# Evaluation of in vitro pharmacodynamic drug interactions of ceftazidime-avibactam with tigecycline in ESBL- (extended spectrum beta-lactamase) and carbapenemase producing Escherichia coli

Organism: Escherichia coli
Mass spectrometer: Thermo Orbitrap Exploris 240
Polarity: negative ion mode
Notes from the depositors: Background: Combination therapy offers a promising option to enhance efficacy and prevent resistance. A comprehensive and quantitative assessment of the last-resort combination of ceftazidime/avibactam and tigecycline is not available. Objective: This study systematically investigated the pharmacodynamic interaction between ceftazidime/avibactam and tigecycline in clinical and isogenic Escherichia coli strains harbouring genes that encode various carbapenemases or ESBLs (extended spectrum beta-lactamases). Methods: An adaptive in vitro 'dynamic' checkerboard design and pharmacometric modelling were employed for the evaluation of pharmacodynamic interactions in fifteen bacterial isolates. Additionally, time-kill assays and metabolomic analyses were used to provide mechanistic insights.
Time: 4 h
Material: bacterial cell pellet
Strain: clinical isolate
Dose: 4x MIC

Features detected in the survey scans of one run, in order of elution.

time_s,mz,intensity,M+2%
47,511.4734,1.3e6,-
47,120.9013,8.7e5,-
47,195.0776,5.6e5,-
47,441.2532,4.7e5,-
47,169.0872,4.5e5,-
47,251.2018,3.3e5,-
47,317.1971,2.9e5,-
47,275.2021,2.7e5,-
48,291.2001,1.8e6,-
48,509.4577,8.9e5,-
48,461.2943,6.2e5,-
48,233.0820,5.6e5,-
48,323.1690,5.1e5,-
48,225.1134,4.4e5,-
48,357.1924,3.1e5,-
48,385.2238,2.8e5,-
48,352.2132,2.7e5,-
48,225.1862,1.9e6,-
48,255.2449,7.3e5,-
48,201.0139,6.7e5,-
48,405.2135,4.2e5,-
48,361.1874,4.1e5,-
48,772.5204,2.8e5,-
48,345.1924,2.7e5,-
48,391.1980,2.5e5,-
48,355.2858,2.3e5,-
48,359.1718,2.1e5,-
49,83.0584,1.6e6,-
49,759.5174,1.1e6,-
49,277.1848,6.2e5,-
49,283.1551,5.9e5,-
49,85.9491,4.9e5,-
49,313.2752,4.4e5,-
49,281.2610,4.3e5,-
49,787.5491,2.4e5,-
49,282.0983,2.1e5,-
49,691.4551,1.8e6,-
49,717.4709,1.3e6,-
49,283.2280,1.1e6,-
49,665.4397,6.2e5,-
49,80.0553,4.4e5,-
49,82.8345,3.9e5,-
49,303.1815,3.5e5,-
49,743.4858,3.2e5,-
50,299.2593,1.6e6,-
50,79.9438,1.4e6,-
50,211.1705,1.2e6,-
50,761.5332,1.2e6,-
50,295.2280,7.6e5,-
50,277.1806,6.1e5,-
50,763.5125,4.2e5,-
50,301.1658,4.1e5,-
50,731.4864,4.0e5,-
50,771.5180,3.8e5,-
50,285.2435,3.7e5,-
50,707.4861,3.4e5,-
50,261.1497,3.4e5,-
50,315.1452,2.8e5,-
50,327.2543,2.8e5,-
50,200.0202,2.5e5,-
50,186.8809,1.3e5,-
51,269.2123,2.1e6,-
51,271.2280,1.8e6,-
51,61.9884,1.3e6,-
51,195.1392,1.1e6,-
51,99.0452,7.8e5,-
51,83.0251,7.2e5,-
51,257.1396,5.8e5,-
51,97.0660,5.1e5,-
51,287.1865,4.9e5,-
51,253.1810,4.9e5,-
51,247.1916,4.6e5,-
51,291.1602,4.4e5,-
51,735.4819,3.8e5,-
51,259.1552,3.7e5,-
51,760.5205,3.6e5,-
51,111.0453,3.6e5,-
51,223.1341,3.5e5,-
51,149.0610,3.4e5,-
51,313.2387,3.4e5,-
51,363.2395,3.2e5,-
51,375.2029,2.8e5,-
51,245.1395,2.7e5,-
51,305.1970,2.6e5,-
51,313.2023,2.5e5,-
51,331.1766,2.2e5,-
51,359.2083,2.2e5,-
51,333.1922,2.1e5,-
51,113.0609,1.6e6,-
51,241.1083,1.0e6,-
51,183.1392,9.8e5,-
51,305.1607,8.5e5,-
51,277.1446,8.2e5,-
51,379.1979,7.6e5,-
51,363.2031,7.0e5,-
51,241.1811,6.3e5,-
51,722.5055,6.0e5,-
51,257.2124,6.0e5,-
51,321.1557,5.5e5,-
51,243.1966,5.4e5,-
